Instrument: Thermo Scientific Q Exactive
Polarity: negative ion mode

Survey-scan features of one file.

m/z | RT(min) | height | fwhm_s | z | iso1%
507.085 | 1.12 | 9.8e4 | 3 | - | -
422.962 | 1.12 | 9.4e4 | 5 | - | -
452.929 | 1.12 | 7.7e4 | 3 | - | -
415.306 | 1.13 | 2.8e5 | 5 | - | -
265.075 | 1.13 | 2.8e5 | 7 | - | -
373.100 | 1.13 | 2.5e5 | 5 | - | -
150.009 | 1.13 | 2.1e5 | 5 | - | -
372.275 | 1.13 | 2.0e5 | 4 | - | -
357.149 | 1.13 | 1.9e5 | 6 | - | -
372.160 | 1.13 | 1.9e5 | 6 | - | -
803.559 | 1.13 | 1.8e5 | 4 | 1 | 67
669.174 | 1.13 | 1.8e5 | 3 | - | -
595.155 | 1.13 | 1.7e5 | 4 | - | -
454.925 | 1.13 | 1.5e5 | 5 | - | -
463.095 | 1.13 | 1.5e5 | 4 | - | -
267.090 | 1.13 | 1.4e5 | 6 | - | -
167.020 | 1.13 | 1.4e5 | 5 | - | -
91.957 | 1.13 | 1.2e5 | 5 | - | -
602.088 | 1.13 | 1.2e5 | 6 | - | -
423.181 | 1.13 | 1.1e5 | 3 | - | -
317.072 | 1.13 | 1.0e5 | 5 | - | -
122.009 | 1.13 | 7.9e4 | 5 | - | -
667.532 | 1.14 | 2.2e5 | 5 | 1 | 46
301.166 | 1.14 | 2.1e5 | 5 | - | -
294.179 | 1.14 | 1.9e5 | 6 | - | -
329.270 | 1.14 | 1.6e5 | 7 | - | -
451.306 | 1.14 | 1.4e5 | 5 | - | -
507.030 | 1.14 | 1.4e5 | 5 | - | -
419.185 | 1.14 | 1.3e5 | 5 | - | -
695.563 | 1.14 | 1.2e5 | 3 | - | -
445.084 | 1.14 | 1.2e5 | 5 | - | -
195.139 | 1.14 | 1.2e5 | 9 | - | -
357.301 | 1.14 | 1.2e5 | 5 | - | -
119.050 | 1.14 | 9.4e4 | 5 | - | -
431.032 | 1.14 | 8.1e4 | 3 | - | -
373.145 | 1.14 | 7.5e4 | 5 | - | -
359.165 | 1.15 | 2.7e5 | 5 | - | -
247.170 | 1.15 | 2.3e5 | 5 | - | -
449.135 | 1.15 | 2.1e5 | 6 | - | -
404.301 | 1.15 | 2.0e5 | 5 | - | -
491.358 | 1.15 | 1.5e5 | 5 | - | -
349.055 | 1.15 | 1.3e5 | 5 | - | -
803.495 | 1.15 | 1.2e5 | 2 | - | -
467.243 | 1.15 | 1.2e5 | 3 | - | -
405.207 | 1.15 | 1.2e5 | 5 | - | -
352.213 | 1.15 | 1.1e5 | 6 | - | -
457.226 | 1.15 | 1.0e5 | 6 | - | -
449.097 | 1.15 | 9.9e4 | 4 | - | -
356.171 | 1.15 | 9.9e4 | 7 | - | -
200.023 | 1.15 | 9.6e4 | 21 | - | -
135.045 | 1.16 | 2.7e5 | 7 | - | -
433.011 | 1.16 | 1.9e5 | 3 | - | -
74.990 | 1.16 | 1.9e5 | 6 | - | -
375.025 | 1.16 | 1.5e5 | 5 | - | -
215.015 | 1.16 | 1.3e5 | 8 | - | -
390.170 | 1.16 | 1.1e5 | 5 | - | -
97.029 | 1.16 | 8.0e4 | 21 | - | -
466.302 | 1.17 | 1.9e5 | 3 | - | -
249.149 | 1.17 | 1.6e5 | 7 | - | -
300.080 | 1.17 | 1.6e5 | 4 | - | -
436.291 | 1.17 | 1.5e5 | 4 | - | -
243.053 | 1.17 | 1.3e5 | 5 | - | -
301.077 | 1.17 | 1.3e5 | 4 | - | -
376.074 | 1.17 | 1.3e5 | 7 | - | -
322.187 | 1.17 | 1.2e5 | 4 | - | -
208.098 | 1.17 | 1.2e5 | 3 | - | -
449.043 | 1.17 | 1.1e5 | 4 | - | -
436.272 | 1.17 | 1.1e5 | 6 | - | -
219.081 | 1.17 | 8.9e4 | 3 | - | -
298.072 | 1.18 | 2.6e5 | 5 | - | -
528.069 | 1.18 | 1.8e5 | 5 | - | -
101.981 | 1.18 | 1.5e5 | 11 | - | -
302.055 | 1.18 | 1.4e5 | 3 | - | -
268.098 | 1.18 | 1.3e5 | 5 | - | -
445.199 | 1.18 | 1.1e5 | 2 | - | -
275.036 | 1.18 | 1.1e5 | 4 | - | -
253.087 | 1.18 | 1.0e5 | 6 | - | -
225.149 | 1.18 | 9.8e4 | 10 | - | -
405.285 | 1.18 | 9.0e4 | 3 | - | -
154.994 | 1.18 | 8.1e4 | 6 | - | -
143.035 | 1.18 | 7.7e4 | 16 | - | -
459.202 | 1.18 | 7.7e4 | 5 | - | -
197.049 | 1.18 | 7.3e4 | 6 | - | -
235.076 | 1.18 | 7.2e4 | 3 | - | -
140.035 | 1.18 | 6.8e4 | 13 | - | -
207.945 | 1.19 | 1.7e5 | 10 | - | -
194.082 | 1.19 | 1.6e5 | 5 | - | -
249.956 | 1.19 | 1.6e5 | 9 | - | -
321.174 | 1.19 | 1.5e5 | 3 | - | -
377.003 | 1.19 | 1.3e5 | 3 | - | -
225.994 | 1.19 | 1.0e5 | 9 | - | -
97.066 | 1.19 | 6.9e4 | 9 | - | -
311.295 | 1.19 | 2.9e5 | 3 | - | -
402.020 | 1.19 | 1.7e5 | 5 | - | -
270.077 | 1.19 | 1.7e5 | 4 | - | -
325.311 | 1.19 | 1.2e5 | 2 | - | -
378.054 | 1.19 | 1.1e5 | 5 | - | -
346.260 | 1.19 | 1.1e5 | 3 | - | -
180.067 | 1.19 | 6.5e4 | 8 | - | -
180.030 | 1.19 | 5.9e4 | 26 | - | -
148.952 | 1.20 | 2.6e5 | 5 | - | -
344.244 | 1.20 | 2.2e5 | 3 | - | -
243.899 | 1.20 | 1.7e5 | 6 | - | -
301.005 | 1.20 | 1.6e5 | 5 | - | -
183.984 | 1.20 | 1.2e5 | 9 | - | -
199.097 | 1.20 | 9.6e4 | 19 | - | -
297.280 | 1.20 | 9.5e4 | 2 | - | -
284.083 | 1.20 | 8.5e4 | 2 | - | -
349.144 | 1.20 | 7.3e4 | 3 | - | -
153.067 | 1.20 | 7.3e4 | 12 | - | -
141.056 | 1.20 | 7.2e4 | 27 | - | -
300.026 | 1.21 | 2.7e5 | 5 | - | -
301.023 | 1.21 | 1.9e5 | 7 | - | -
282.077 | 1.21 | 1.4e5 | 3 | - | -
191.108 | 1.21 | 1.2e5 | 5 | - | -
134.025 | 1.21 | 7.6e4 | 18 | - | -
130.059 | 1.21 | 6.7e4 | 30 | - | -
127.076 | 1.21 | 6.3e4 | 26 | - | -
187.097 | 1.22 | 2.0e5 | 5 | - | -
279.233 | 1.22 | 1.9e5 | 2 | - | -
316.213 | 1.22 | 1.8e5 | 2 | - | -
226.061 | 1.22 | 1.8e5 | 4 | - | -
341.270 | 1.22 | 1.5e5 | 3 | - | -
259.118 | 1.22 | 1.5e5 | 9 | - | -
166.051 | 1.22 | 1.3e5 | 10 | - | -
285.134 | 1.22 | 8.5e4 | 3 | - | -
301.217 | 1.22 | 8.3e4 | 3 | - | -
183.066 | 1.22 | 7.6e4 | 10 | - | -
211.097 | 1.23 | 2.6e5 | 5 | - | -
183.004 | 1.23 | 2.4e5 | 13 | - | -
253.123 | 1.23 | 2.2e5 | 2 | - | -
182.009 | 1.23 | 1.6e5 | 4 | - | -
227.165 | 1.23 | 1.5e5 | 3 | - | -
241.144 | 1.23 | 1.3e5 | 4 | - | -
270.207 | 1.23 | 1.2e5 | 2 | - | -
313.238 | 1.23 | 1.1e5 | 4 | - | -
285.207 | 1.23 | 1.0e5 | 3 | - | -
257.176 | 1.23 | 1.0e5 | 3 | - | -
243.196 | 1.23 | 1.0e5 | 2 | - | -
257.139 | 1.23 | 9.9e4 | 3 | - | -
215.165 | 1.23 | 9.4e4 | 3 | - | -
273.134 | 1.23 | 9.2e4 | 3 | - | -
147.066 | 1.23 | 8.0e4 | 7 | - | -
210.150 | 1.23 | 7.8e4 | 5 | - | -
305.172 | 1.23 | 7.6e4 | 5 | - | -
311.223 | 1.23 | 7.2e4 | 2 | - | -
126.936 | 1.23 | 6.2e4 | 21 | - | -
236.953 | 1.23 | 5.9e4 | 9 | - | -
124.004 | 1.23 | 5.7e4 | 9 | - | -
187.134 | 1.23 | 5.2e4 | 22 | - | -
168.103 | 1.23 | 5.0e4 | 16 | - | -
194.906 | 1.24 | 1.8e5 | 10 | - | -
135.895 | 1.24 | 8.5e4 | 14 | - | -
229.144 | 1.24 | 8.0e4 | 10 | - | -
215.129 | 1.24 | 7.9e4 | 9 | - | -
256.155 | 1.24 | 7.9e4 | 2 | - | -
270.171 | 1.24 | 7.2e4 | 2 | - | -
215.092 | 1.24 | 6.6e4 | 16 | - | -
213.077 | 1.24 | 4.5e4 | 8 | - | -
134.866 | 1.25 | 2.4e5 | 7 | - | -
243.160 | 1.25 | 1.7e5 | 9 | - | -
136.863 | 1.25 | 1.7e5 | 6 | - | -
167.071 | 1.25 | 1.1e5 | 11 | - | -
272.935 | 1.25 | 8.0e4 | 9 | - | -
187.061 | 1.25 | 7.9e4 | 11 | - | -
113.989 | 1.25 | 7.8e4 | 8 | - | -
123.009 | 1.25 | 7.6e4 | 22 | - | -
111.045 | 1.25 | 5.2e4 | 22 | - | -
224.023 | 1.25 | 5.0e4 | 20 | - | -
231.087 | 1.25 | 4.8e4 | 5 | - | -
280.957 | 1.25 | 4.7e4 | 15 | - | -
315.181 | 1.25 | 4.5e4 | 6 | - | -
126.020 | 1.25 | 4.3e4 | 24 | - | -
352.945 | 1.25 | 4.2e4 | 8 | - | -
354.938 | 1.25 | 4.2e4 | 10 | - | -
140.072 | 1.25 | 3.7e4 | 27 | - | -
258.171 | 1.25 | 3.4e4 | 3 | - | -
98.967 | 1.26 | 2.3e5 | 10 | - | -
214.145 | 1.26 | 1.2e5 | 9 | - | -
178.973 | 1.26 | 8.8e4 | 9 | - | -
78.959 | 1.26 | 8.0e4 | 7 | - | -
173.045 | 1.26 | 7.9e4 | 8 | - | -
112.004 | 1.26 | 7.8e4 | 29 | - | -
203.030 | 1.26 | 7.5e4 | 12 | - | -
155.046 | 1.26 | 7.1e4 | 21 | - | -
155.874 | 1.26 | 6.5e4 | 9 | - | -
171.020 | 1.26 | 6.1e4 | 13 | - | -
170.082 | 1.26 | 5.7e4 | 13 | - | -
157.994 | 1.26 | 5.0e4 | 29 | - | -
89.051 | 1.26 | 4.7e4 | 27 | - | -
154.087 | 1.26 | 4.5e4 | 17 | - | -
200.129 | 1.26 | 4.2e4 | 18 | - | -
217.106 | 1.26 | 3.6e4 | 16 | - | -
133.051 | 1.27 | 1.1e5 | 20 | - | -
312.945 | 1.27 | 6.8e4 | 11 | - | -
463.012 | 1.27 | 5.3e4 | 20 | - | -
278.000 | 1.27 | 5.2e4 | 18 | - | -
102.028 | 1.27 | 4.5e4 | 25 | - | -
285.026 | 1.27 | 4.4e4 | 13 | - | -
127.897 | 1.28 | 1.6e5 | 6 | - | -
